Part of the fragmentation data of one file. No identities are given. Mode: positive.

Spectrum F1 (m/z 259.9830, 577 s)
[86.0641] 88; [111.0548] 88; [184.0767] 88; [217.1151] 100

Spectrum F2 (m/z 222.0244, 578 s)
[43.0182] 16; [87.0441] 100; [98.9736] 6

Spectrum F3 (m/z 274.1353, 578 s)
[81.0375] 8; [83.0590] 80; [95.0586] 96; [109.0450] 9; [110.0580] 19; [112.0804] 19; [112.0893] 100; [136.0836] 9; [149.0744] 8; [154.0964] 46; [164.1168] 8; [174.1046] 19; [190.0937] 19; [192.1220] 9; [220.0937] 9

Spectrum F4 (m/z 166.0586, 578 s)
[83.0577] 100; [103.0552] 43; [108.0411] 43; [120.0508] 49; [133.0118] 43

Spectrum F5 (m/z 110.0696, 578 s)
[56.0470] 67; [69.0465] 29; [82.0509] 100

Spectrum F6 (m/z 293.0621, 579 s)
[96.0885] 100; [161.1153] 100

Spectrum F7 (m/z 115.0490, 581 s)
[40.0166] 43; [44.0115] 100; [70.0260] 43; [73.0368] 49

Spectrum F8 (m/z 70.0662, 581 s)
[68.0466] 5; [70.0631] 100

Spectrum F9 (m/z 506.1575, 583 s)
[116.0669] 8; [141.1153] 100

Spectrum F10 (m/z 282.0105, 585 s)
[71.0505] 88; [137.1082] 88; [152.0260] 100; [265.0498] 88

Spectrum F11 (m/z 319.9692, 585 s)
[70.0642] 100

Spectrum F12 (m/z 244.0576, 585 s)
[44.0484] 4; [72.0459] 100

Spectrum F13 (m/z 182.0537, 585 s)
[45.0332] 75; [54.9850] 50; [59.0496] 75; [81.0425] 50; [83.0845] 100; [89.0595] 24; [95.0476] 50; [97.0506] 24; [108.0439] 24; [110.0742] 75; [115.0565] 21; [118.0351] 24; [123.0399] 50; [128.0280] 21; [136.0508] 75; [140.0076] 21; [154.0702] 24; [166.9863] 75

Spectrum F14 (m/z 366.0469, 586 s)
[63.1687] 4; [70.0678] 38; [99.1107] 4; [116.0713] 100

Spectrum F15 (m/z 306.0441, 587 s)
[112.0507] 100

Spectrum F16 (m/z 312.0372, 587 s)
[44.0493] 34; [62.0609] 100; [109.0991] 4; [149.0194] 4; [161.0991] 4; [177.0914] 4; [207.0613] 4; [252.1480] 4

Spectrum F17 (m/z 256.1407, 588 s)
[70.0655] 100; [71.0505] 26; [72.0805] 12; [95.0586] 7; [98.0593] 4; [99.0549] 38; [111.0536] 4; [112.0878] 15; [115.0837] 13; [116.0714] 13; [124.0363] 4; [125.0758] 4; [151.0850] 40; [153.1055] 4; [178.0936] 4; [179.0890] 4; [196.1128] 4; [197.0903] 48

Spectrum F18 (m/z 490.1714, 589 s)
[81.0299] 9; [81.0337] 9; [85.0290] 28; [103.0366] 9; [115.0294] 9; [125.0176] 9; [125.0647] 9; [127.0443] 19; [131.0341] 78; [145.0430] 9; [145.0480] 38; [153.0499] 19; [163.0564] 19; [169.0536] 8; [181.0521] 8; [200.0491] 8; [205.0840] 9; [211.0711] 38; [229.0607] 28; [241.2256] 8; [257.0677] 47; [275.0698] 100; [473.3901] 8

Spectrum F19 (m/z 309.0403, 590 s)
[59.0604] 100

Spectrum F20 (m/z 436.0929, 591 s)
[112.0833] 7; [141.1118] 100; [436.0912] 30

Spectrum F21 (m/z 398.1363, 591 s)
[46.0670] 7; [87.0719] 7; [121.0982] 7; [139.0880] 7; [147.0552] 64; [149.0710] 23; [151.9846] 15; [182.0786] 15; [182.0842] 53; [199.1060] 7; [215.0392] 7; [230.0448] 7; [268.0546] 7; [268.0752] 100; [356.8705] 7; [380.1190] 30

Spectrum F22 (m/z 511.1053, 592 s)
[139.9146] 100; [418.1791] 87; [435.3153] 100; [465.1070] 87

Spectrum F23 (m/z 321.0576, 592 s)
[91.0361] 43; [100.1257] 43; [141.0601] 49; [141.0717] 49; [159.0740] 100

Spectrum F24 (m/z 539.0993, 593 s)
[224.0651] 6; [282.0484] 14; [284.0473] 6; [326.9685] 2; [537.4595] 3; [539.0964] 100

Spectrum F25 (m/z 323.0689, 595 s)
[45.0445] 49; [148.0571] 43; [160.8963] 100; [167.1060] 43; [242.8689] 43

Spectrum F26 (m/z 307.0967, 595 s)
[82.9848] 24; [95.0860] 21; [133.0652] 21; [144.9249] 75; [158.0534] 21; [160.9071] 100; [175.1409] 21; [185.0396] 50; [266.1818] 21

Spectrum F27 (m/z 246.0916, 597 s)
[42.0331] 27; [56.0459] 27; [59.0571] 32; [72.0400] 27; [83.0450] 32; [87.0602] 27; [95.0560] 32; [101.0601] 27; [107.0810] 32; [113.1015] 32; [114.1077] 100; [121.0998] 27; [125.0147] 32; [136.0560] 65; [155.0489] 27; [174.0753] 32; [179.0180] 27

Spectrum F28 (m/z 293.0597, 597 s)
[130.9940] 100; [178.8712] 100; [201.1299] 100; [234.1842] 100

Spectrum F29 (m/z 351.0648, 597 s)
[44.0484] 29; [59.0603] 100; [291.0692] 29

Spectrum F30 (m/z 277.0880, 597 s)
[115.0340] 6; [153.0916] 6; [160.8892] 6; [178.1329] 6; [187.0176] 100; [233.0501] 6; [235.1534] 6; [259.0349] 6; [277.0883] 13

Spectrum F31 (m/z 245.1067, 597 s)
[58.0663] 13; [59.0733] 13; [67.0390] 7; [73.0279] 3; [98.0078] 10; [110.0433] 3; [113.1088] 45; [125.0145] 13; [184.0904] 100; [186.0463] 3; [221.0457] 7; [224.9775] 3; [225.8895] 7

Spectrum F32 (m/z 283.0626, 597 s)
[84.0783] 49; [93.0641] 49; [102.0932] 49; [114.9571] 49; [124.0533] 43; [133.0342] 49; [167.0859] 43; [176.8600] 49; [208.0231] 100; [267.0148] 49

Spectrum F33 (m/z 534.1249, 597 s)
[128.0297] 5; [136.0623] 100; [233.1657] 5; [362.1071] 5; [372.0858] 19; [410.8141] 5; [452.1452] 13; [471.9112] 5; [516.1030] 6

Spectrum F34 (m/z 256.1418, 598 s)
[70.0666] 100; [71.0481] 32; [72.0805] 15; [95.0613] 6; [99.0549] 28; [111.0565] 3; [112.0863] 24; [115.0866] 15; [116.0714] 9; [130.0949] 8; [151.0901] 41; [153.1020] 7; [196.1049] 11; [197.0922] 30

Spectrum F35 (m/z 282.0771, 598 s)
[70.0619] 24; [73.0459] 21; [84.0822] 50; [97.0768] 24; [123.0788] 24; [130.0980] 21; [134.0945] 24; [136.0606] 100; [150.0246] 24; [266.0142] 21

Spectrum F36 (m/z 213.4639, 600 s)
[70.0642] 100; [84.0809] 36; [109.0786] 11

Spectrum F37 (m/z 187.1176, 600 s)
[46.0660] 43; [70.0619] 100; [72.0554] 49; [84.9915] 43; [88.0207] 100; [98.9976] 43; [105.0727] 43; [116.0683] 49

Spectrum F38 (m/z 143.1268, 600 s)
[41.0360] 100; [56.0458] 49; [68.0524] 49; [68.0593] 49; [83.0602] 100

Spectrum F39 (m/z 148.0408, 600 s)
[46.9903] 4; [74.0045] 100; [101.9955] 4; [101.9984] 12; [120.0384] 3

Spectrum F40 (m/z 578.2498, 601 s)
[59.0582] 19; [59.0614] 100; [544.2253] 8
